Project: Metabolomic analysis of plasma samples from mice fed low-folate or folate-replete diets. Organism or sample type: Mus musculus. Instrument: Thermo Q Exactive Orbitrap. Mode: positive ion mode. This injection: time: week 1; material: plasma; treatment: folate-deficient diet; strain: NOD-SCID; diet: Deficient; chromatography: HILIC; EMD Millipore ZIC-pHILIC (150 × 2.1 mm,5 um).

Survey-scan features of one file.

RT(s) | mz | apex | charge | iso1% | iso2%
11 | 212.016 | 9.9e4 | - | - | -
14 | 212.179 | 7.1e4 | - | - | -
18 | 103.087 | 8.0e5 | - | - | -
18 | 151.098 | 5.5e5 | - | - | -
18 | 153.113 | 4.1e5 | - | - | -
18 | 111.092 | 3.6e5 | - | - | -
18 | 87.092 | 3.5e5 | - | - | -
18 | 128.118 | 3.3e5 | - | - | -
18 | 99.092 | 1.4e5 | - | - | -
18 | 130.098 | 1.2e5 | - | - | -
27 | 111.092 | 2.3e5 | - | - | -
29 | 103.087 | 4.3e5 | - | - | -
30 | 153.114 | 2.6e5 | - | - | -
30 | 87.092 | 1.7e5 | - | - | -
30 | 130.098 | 7.1e4 | - | - | -
39 | 114.091 | 9.4e5 | - | - | -
45 | 103.087 | 5.1e5 | - | - | -
45 | 111.092 | 2.2e5 | - | - | -
45 | 153.114 | 1.9e5 | - | - | -
45 | 87.092 | 1.8e5 | - | - | -
45 | 128.118 | 1.4e5 | - | - | -
45 | 238.199 | 1.1e5 | - | - | -
45 | 119.082 | 8.0e4 | - | - | -
51 | 212.176 | 1.2e5 | - | - | -
52 | 145.986 | 2.0e5 | - | - | -
59 | 147.984 | 8.6e4 | - | - | -
61 | 103.087 | 4.8e5 | - | - | -
61 | 151.098 | 4.5e5 | - | - | -
61 | 111.092 | 3.6e5 | - | - | -
61 | 153.114 | 3.5e5 | - | - | -
61 | 87.092 | 2.7e5 | - | - | -
61 | 178.109 | 1.5e5 | - | - | -
61 | 130.098 | 8.9e4 | - | - | -
64 | 212.174 | 7.8e4 | - | - | -
65 | 212.014 | 1.3e5 | - | - | -
67 | 103.955 | 2.2e5 | - | - | -
67 | 121.966 | 1.8e5 | - | - | -
67 | 153.114 | 1.7e5 | - | - | -
70 | 195.123 | 8.1e4 | - | - | -
73 | 233.915 | 3.1e5 | - | - | -
73 | 235.913 | 2.9e5 | - | - | -
73 | 237.911 | 7.4e4 | - | - | -
74 | 118.086 | 6.9e5 | 1 | 6 | -
74 | 212.175 | 1.2e5 | - | - | -
78 | 101.060 | 8.1e5 | - | - | -
80 | 153.114 | 2.2e5 | - | - | -
81 | 95.060 | 9.9e5 | - | - | -
81 | 182.085 | 1.7e5 | - | - | -
82 | 103.087 | 7.0e5 | - | - | -
82 | 87.092 | 1.9e5 | - | - | -
82 | 128.118 | 1.6e5 | - | - | -
82 | 99.092 | 9.5e4 | - | - | -
82 | 119.082 | 8.5e4 | - | - | -
85 | 211.181 | 9.8e4 | - | - | -
86 | 104.071 | 6.3e5 | - | - | -
87 | 179.093 | 2.1e5 | - | - | -
87 | 212.015 | 1.2e5 | - | - | -
88 | 151.098 | 3.8e5 | - | - | -
90 | 212.178 | 1.5e5 | - | - | -
91 | 599.503 | 5.9e5 | 1 | 40 | -
91 | 876.558 | 5.1e5 | - | - | -
91 | 576.499 | 3.4e5 | - | - | -
91 | 789.072 | 2.4e5 | - | - | -
91 | 603.534 | 1.9e5 | - | - | -
91 | 601.519 | 1.8e5 | - | - | -
91 | 123.964 | 1.3e5 | - | - | -
92 | 625.518 | 4.7e5 | - | - | -
92 | 98.373 | 3.3e5 | - | - | -
92 | 879.572 | 3.2e5 | - | - | -
92 | 100.265 | 3.1e5 | - | - | -
92 | 100.376 | 1.8e5 | - | - | -
92 | 836.543 | 1.7e5 | - | - | -
92 | 860.540 | 1.5e5 | - | - | -
92 | 135.105 | 1.1e5 | - | - | -
93 | 701.509 | 1.0e6 | 2 | 66 | -
93 | 643.969 | 8.6e5 | - | - | -
93 | 672.489 | 8.3e5 | 2 | 67 | -
93 | 614.446 | 6.4e5 | - | - | -
93 | 643.467 | 6.2e5 | - | - | -
93 | 654.331 | 5.9e5 | - | - | -
93 | 86.727 | 3.7e5 | - | - | -
93 | 760.052 | 3.7e5 | - | - | -
93 | 817.592 | 2.8e5 | - | - | -
93 | 98.485 | 2.1e5 | - | - | -
93 | 92.619 | 1.8e5 | - | - | -
94 | 674.286 | 9.1e5 | 1 | 31 | -
94 | 828.550 | 8.2e5 | - | - | -
94 | 491.374 | 7.0e5 | 2 | 88 | -
94 | 521.398 | 5.1e5 | - | - | -
94 | 585.426 | 3.8e5 | - | - | -
94 | 748.526 | 3.3e5 | - | - | -
94 | 861.615 | 3.2e5 | - | - | -
94 | 742.540 | 2.3e5 | - | - | -
94 | 881.573 | 2.2e5 | - | - | -
94 | 574.483 | 2.0e5 | - | - | -
95 | 882.584 | 9.1e5 | 1 | 59 | -
95 | 429.372 | 7.1e5 | - | - | -
95 | 430.379 | 7.0e5 | - | - | -
95 | 768.552 | 6.9e5 | - | - | -
95 | 92.620 | 5.1e5 | - | - | -
95 | 878.568 | 5.1e5 | - | - | -
95 | 766.536 | 3.6e5 | - | - | -
95 | 371.101 | 3.4e5 | - | - | -
95 | 462.353 | 3.3e5 | - | - | -
95 | 672.271 | 3.1e5 | - | - | -
95 | 610.184 | 2.3e5 | - | - | -
97 | 89.953 | 9.9e5 | - | - | -
97 | 818.603 | 9.0e5 | - | - | -
97 | 89.728 | 7.5e5 | - | - | -
97 | 782.492 | 7.0e5 | - | - | -
97 | 793.591 | 6.9e5 | - | - | -
97 | 731.539 | 6.4e5 | - | - | -
97 | 758.476 | 4.7e5 | - | - | -
97 | 87.173 | 4.4e5 | - | - | -
97 | 431.384 | 3.9e5 | - | - | -
97 | 546.749 | 3.6e5 | - | - | -
97 | 684.201 | 3.5e5 | - | - | -
97 | 740.522 | 3.5e5 | - | - | -
97 | 92.284 | 3.1e5 | - | - | -
97 | 195.641 | 3.0e5 | - | - | -
97 | 84.059 | 2.7e5 | - | - | -
97 | 86.839 | 2.7e5 | - | - | -
97 | 84.731 | 2.6e5 | - | - | -
98 | 770.567 | 7.7e5 | - | - | -
98 | 778.536 | 6.6e5 | - | - | -
98 | 758.624 | 6.6e5 | - | - | -
98 | 880.566 | 6.6e5 | - | - | -
98 | 764.520 | 6.1e5 | - | - | -
98 | 759.641 | 5.0e5 | - | - | -
98 | 679.473 | 4.7e5 | - | - | -
98 | 92.731 | 4.7e5 | - | - | -
98 | 792.552 | 4.1e5 | - | - | -
98 | 646.255 | 3.5e5 | - | - | -
98 | 90.401 | 2.5e5 | - | - | -
98 | 201.641 | 2.5e5 | - | - | -
98 | 89.394 | 2.3e5 | - | - | -
98 | 92.283 | 1.8e5 | - | - | -
99 | 860.609 | 8.0e5 | - | - | -
99 | 790.573 | 7.8e5 | 1 | 46 | -
99 | 223.064 | 4.8e5 | - | - | -
99 | 676.452 | 4.3e5 | - | - | -
99 | 829.553 | 4.3e5 | - | - | -
99 | 244.190 | 3.4e5 | - | - | -
99 | 297.082 | 3.0e5 | - | - | -
99 | 184.169 | 2.8e5 | - | - | -
100 | 798.597 | 1.0e6 | 1 | 50 | -
100 | 338.341 | 1.0e6 | 1 | 33 | -
100 | 92.508 | 9.8e5 | - | - | -
100 | 84.395 | 9.5e5 | - | - | -
100 | 87.397 | 9.1e5 | - | - | -
100 | 746.568 | 7.5e5 | - | - | -
100 | 754.536 | 6.1e5 | - | - | -
100 | 84.060 | 4.7e5 | - | - | -
100 | 92.842 | 3.8e5 | - | - | -
100 | 198.185 | 3.6e5 | - | - | -
100 | 759.114 | 3.3e5 | - | - | -
100 | 326.305 | 2.9e5 | - | - | -
100 | 805.618 | 2.8e5 | - | - | -
100 | 84.172 | 2.3e5 | - | - | -
101 | 766.572 | 9.3e5 | - | - | -
101 | 678.468 | 8.5e5 | - | - | -
101 | 284.294 | 8.1e5 | - | - | -
101 | 820.619 | 7.0e5 | 1 | 61 | -
101 | 822.597 | 7.0e5 | - | - | -
101 | 90.290 | 6.7e5 | - | - | -
101 | 299.258 | 6.1e5 | - | - | -
101 | 90.176 | 5.6e5 | - | - | -
101 | 794.567 | 5.5e5 | 1 | 62 | -
101 | 742.573 | 5.2e5 | - | - | -
101 | 862.625 | 4.7e5 | - | - | -
101 | 527.996 | 4.6e5 | - | - | -
101 | 87.622 | 4.1e5 | - | - | -
101 | 267.172 | 3.8e5 | - | - | -
101 | 189.641 | 3.6e5 | - | - | -
101 | 675.541 | 2.6e5 | - | - | -
102 | 245.226 | 8.2e5 | - | - | -
102 | 305.247 | 7.3e5 | - | - | -
102 | 758.510 | 6.8e5 | - | - | -
102 | 716.434 | 6.4e5 | - | - | -
102 | 392.254 | 6.2e5 | - | - | -
102 | 315.174 | 6.0e5 | - | - | -
102 | 731.604 | 4.8e5 | - | - | -
102 | 729.588 | 4.7e5 | - | - | -
102 | 90.288 | 3.8e5 | - | - | -
102 | 90.401 | 3.4e5 | - | - | -
102 | 281.247 | 3.1e5 | - | - | -
102 | 170.154 | 2.6e5 | - | - | -
104 | 650.438 | 1.0e6 | - | - | -
104 | 797.587 | 1.0e6 | - | - | -
104 | 327.008 | 9.7e5 | - | - | -
104 | 774.595 | 9.7e5 | - | - | -
104 | 622.406 | 8.3e5 | - | - | -
104 | 387.193 | 6.2e5 | - | - | -
104 | 786.673 | 5.8e5 | - | - | -
104 | 674.437 | 5.7e5 | - | - | -
104 | 819.607 | 5.5e5 | - | - | -
104 | 87.622 | 5.4e5 | - | - | -
104 | 298.274 | 5.3e5 | - | - | -
104 | 745.556 | 5.3e5 | - | - | -
104 | 346.168 | 4.3e5 | - | - | -
104 | 247.242 | 4.2e5 | - | - | -
104 | 117.070 | 4.1e5 | - | - | -
104 | 78.174 | 2.9e5 | - | - | -
104 | 769.556 | 2.8e5 | - | - | -
105 | 821.587 | 7.8e5 | - | - | -
105 | 824.613 | 5.0e5 | - | - | -
105 | 767.576 | 4.9e5 | - | - | -
105 | 296.258 | 4.7e5 | - | - | -
105 | 311.179 | 4.2e5 | - | - | -
105 | 92.507 | 3.8e5 | - | - | -
106 | 329.005 | 9.1e5 | - | - | -
106 | 672.408 | 5.8e5 | 2 | 99 | -
106 | 571.687 | 5.6e5 | - | - | -
106 | 98.984 | 5.5e5 | - | - | -
106 | 378.265 | 5.4e5 | - | - | -
106 | 738.447 | 5.1e5 | - | - | -
106 | 249.185 | 4.7e5 | - | - | -
106 | 747.607 | 3.6e5 | - | - | -
106 | 331.002 | 3.5e5 | - | - | -
107 | 453.368 | 8.7e5 | - | - | -
107 | 171.138 | 8.4e5 | - | - | -
107 | 650.897 | 7.9e5 | - | - | -
107 | 702.561 | 7.2e5 | - | - | -
107 | 510.391 | 5.8e5 | - | - | -
107 | 299.139 | 5.3e5 | - | - | -
107 | 236.222 | 4.2e5 | - | - | -
107 | 537.536 | 2.7e5 | - | - | -
107 | 252.232 | 2.7e5 | - | - | -
108 | 572.370 | 9.3e5 | - | - | -
108 | 536.371 | 9.1e5 | - | - | -
108 | 539.390 | 7.8e5 | - | - | -
108 | 415.211 | 7.0e5 | - | - | -
108 | 689.557 | 6.9e5 | - | - | -
108 | 287.237 | 5.5e5 | - | - | -
108 | 179.143 | 4.5e5 | - | - | -
108 | 598.431 | 3.7e5 | - | - | -
109 | 321.242 | 8.4e5 | - | - | -
109 | 189.148 | 6.8e5 | - | - | -
109 | 594.376 | 6.0e5 | - | - | -
109 | 744.588 | 5.7e5 | - | - | -
109 | 92.844 | 5.7e5 | - | - | -
109 | 483.363 | 4.9e5 | - | - | -
110 | 84.620 | 9.1e5 | - | - | -
110 | 522.396 | 9.1e5 | - | - | -
110 | 552.403 | 9.0e5 | - | - | -
110 | 520.288 | 6.4e5 | - | - | -
110 | 496.042 | 6.1e5 | - | - | -
110 | 265.180 | 5.8e5 | - | - | -
110 | 90.290 | 5.7e5 | - | - | -
110 | 211.169 | 3.4e5 | - | - | -
110 | 130.587 | 3.3e5 | - | - | -
110 | 87.734 | 2.5e5 | - | - | -
112 | 398.326 | 8.4e5 | - | - | -
112 | 163.075 | 7.8e5 | - | - | -
112 | 502.330 | 7.7e5 | - | - | -
112 | 104.107 | 7.0e5 | - | - | -
112 | 80.049 | 7.0e5 | - | - | -
112 | 369.351 | 6.4e5 | - | - | -
112 | 738.949 | 6.1e5 | - | - | -
112 | 628.382 | 5.8e5 | - | - | -
112 | 101.096 | 5.6e5 | - | - | -
112 | 534.351 | 3.9e5 | - | - | -
112 | 71.073 | 3.0e5 | - | - | -
112 | 136.083 | 2.9e5 | - | - | -
113 | 97.101 | 9.4e5 | - | - | -
113 | 483.328 | 8.3e5 | - | - | -
113 | 650.395 | 7.9e5 | - | - | -
113 | 527.297 | 7.6e5 | - | - | -
113 | 455.296 | 7.3e5 | - | - | -
113 | 104.105 | 7.2e5 | - | - | -
113 | 130.084 | 5.8e5 | - | - | -
113 | 123.080 | 5.6e5 | - | - | -
113 | 746.604 | 5.1e5 | - | - | -
113 | 509.343 | 4.6e5 | - | - | -
113 | 82.065 | 4.1e5 | - | - | -
113 | 192.138 | 4.0e5 | - | - | -
113 | 86.095 | 3.9e5 | - | - | -
113 | 297.134 | 3.8e5 | - | - | -
113 | 428.374 | 3.5e5 | - | - | -
114 | 118.065 | 5.3e5 | - | - | -
114 | 166.063 | 4.3e5 | - | - | -
114 | 524.691 | 4.0e5 | - | - | -
114 | 172.170 | 3.9e5 | - | - | -
114 | 509.379 | 2.9e5 | - | - | -
115 | 424.342 | 7.5e5 | - | - | -
115 | 257.267 | 6.1e5 | - | - | -
115 | 272.186 | 6.1e5 | - | - | -
115 | 480.344 | 6.0e5 | - | - | -
115 | 520.656 | 5.9e5 | - | - | -
115 | 71.072 | 5.5e5 | - | - | -
115 | 239.128 | 4.2e5 | - | - | -
115 | 270.103 | 3.0e5 | - | - | -
116 | 608.386 | 6.2e5 | - | - | -
116 | 193.159 | 4.5e5 | - | - | -
116 | 401.345 | 4.0e5 | - | - | -
116 | 197.154 | 3.3e5 | - | - | -
117 | 255.159 | 9.7e5 | - | - | -
117 | 272.222 | 6.3e5 | - | - | -
117 | 84.620 | 5.7e5 | - | - | -
117 | 564.358 | 5.3e5 | - | - | -
117 | 507.362 | 3.8e5 | - | - | -
117 | 689.557 | 3.2e5 | - | - | -
117 | 166.026 | 3.2e5 | - | - | -
117 | 500.352 | 2.5e5 | - | - | -
118 | 98.071 | 9.1e5 | - | - | -
118 | 214.180 | 6.5e5 | - | - | -
118 | 181.086 | 5.3e5 | - | - | -
118 | 110.071 | 3.9e5 | - | - | -
118 | 153.127 | 3.1e5 | - | - | -
118 | 220.133 | 2.1e5 | - | - | -
120 | 372.310 | 7.6e5 | - | - | -
120 | 540.366 | 7.0e5 | - | - | -
120 | 233.102 | 4.8e5 | - | - | -
120 | 237.170 | 3.5e5 | - | - | -
120 | 223.169 | 3.3e5 | - | - | -
120 | 137.096 | 2.6e5 | - | - | -
120 | 522.045 | 2.6e5 | - | - | -
121 | 101.060 | 9.9e5 | - | - | -
121 | 508.376 | 7.9e5 | - | - | -
121 | 811.665 | 6.1e5 | - | - | -
121 | 343.295 | 4.6e5 | - | - | -
121 | 186.149 | 4.4e5 | - | - | -
121 | 212.090 | 3.1e5 | - | - | -
121 | 140.011 | 2.9e5 | - | - | -
121 | 202.180 | 2.7e5 | - | - | -
121 | 117.070 | 2.6e5 | - | - | -
121 | 775.601 | 2.3e5 | - | - | -
122 | 496.291 | 7.1e5 | - | - | -
122 | 478.329 | 6.8e5 | - | - | -
122 | 344.279 | 6.6e5 | - | - | -
122 | 769.590 | 3.3e5 | - | - | -
123 | 166.144 | 8.0e5 | - | - | -
123 | 368.279 | 4.1e5 | - | - | -
123 | 791.625 | 3.2e5 | - | - | -
123 | 801.617 | 2.7e5 | - | - | -
123 | 97.076 | 2.6e5 | - | - | -
124 | 163.148 | 8.6e5 | - | - | -
124 | 103.087 | 7.6e5 | - | - | -
124 | 181.159 | 6.2e5 | - | - | -
124 | 590.321 | 4.2e5 | - | - | -
124 | 209.154 | 3.3e5 | - | - | -
124 | 90.290 | 2.9e5 | - | - | -
124 | 292.248 | 2.4e5 | - | - | -
125 | 208.169 | 9.8e5 | - | - | -
125 | 323.206 | 6.0e5 | - | - | -
125 | 84.620 | 4.2e5 | - | - | -
125 | 211.144 | 3.8e5 | - | - | -
125 | 536.335 | 3.7e5 | - | - | -
125 | 109.101 | 3.4e5 | - | - | -
125 | 99.080 | 2.8e5 | - | - | -
125 | 175.148 | 2.7e5 | - | - | -
127 | 200.128 | 8.7e5 | - | - | -
127 | 155.107 | 5.8e5 | - | - | -
127 | 328.248 | 4.9e5 | - | - | -
127 | 342.263 | 4.5e5 | - | - | -
127 | 299.139 | 4.1e5 | - | - | -
127 | 87.287 | 3.5e5 | - | - | -
127 | 357.278 | 3.3e5 | - | - | -
127 | 92.844 | 2.9e5 | - | - | -
128 | 327.201 | 9.6e5 | - | - | -
128 | 516.299 | 8.0e5 | - | - | -
128 | 158.118 | 8.0e5 | - | - | -
128 | 593.333 | 5.3e5 | - | - | -
128 | 86.060 | 4.8e5 | - | - | -
128 | 184.078 | 3.4e5 | - | - | -
128 | 139.112 | 3.3e5 | - | - | -
128 | 92.732 | 3.2e5 | - | - | -
128 | 628.883 | 3.1e5 | - | - | -
128 | 284.294 | 2.7e5 | - | - | -
128 | 101.071 | 1.9e5 | - | - | -
129 | 277.181 | 8.8e5 | - | - | -
129 | 316.248 | 6.5e5 | - | - | -
129 | 619.162 | 5.8e5 | 1 | 60 | -
129 | 253.143 | 4.4e5 | - | - | -
129 | 702.561 | 3.9e5 | - | - | -
129 | 410.326 | 3.9e5 | - | - | -
129 | 265.180 | 3.6e5 | - | - | -
130 | 314.232 | 9.0e5 | - | - | -
130 | 480.278 | 6.9e5 | - | - | -
130 | 214.144 | 5.3e5 | - | - | -
130 | 170.096 | 4.7e5 | - | - | -
130 | 911.476 | 4.1e5 | 2 | 113 | -
130 | 360.362 | 4.0e5 | - | - | -
130 | 498.288 | 3.7e5 | - | - | -
130 | 73.076 | 3.5e5 | - | - | -
130 | 150.027 | 2.9e5 | - | - | -
130 | 229.100 | 2.9e5 | - | - | -
130 | 534.296 | 2.2e5 | - | - | -
131 | 192.160 | 8.7e5 | - | - | -
131 | 440.240 | 8.6e5 | - | - | -
131 | 462.197 | 8.2e5 | - | - | -
131 | 226.144 | 7.8e5 | - | - | -
131 | 85.065 | 7.5e5 | - | - | -
131 | 75.548 | 6.6e5 | - | - | -
131 | 128.107 | 5.6e5 | - | - | -
131 | 231.170 | 5.0e5 | - | - | -
131 | 102.089 | 4.7e5 | - | - | -
131 | 123.117 | 4.4e5 | - | - | -
131 | 355.263 | 4.3e5 | - | - | -
131 | 131.070 | 4.1e5 | - | - | -
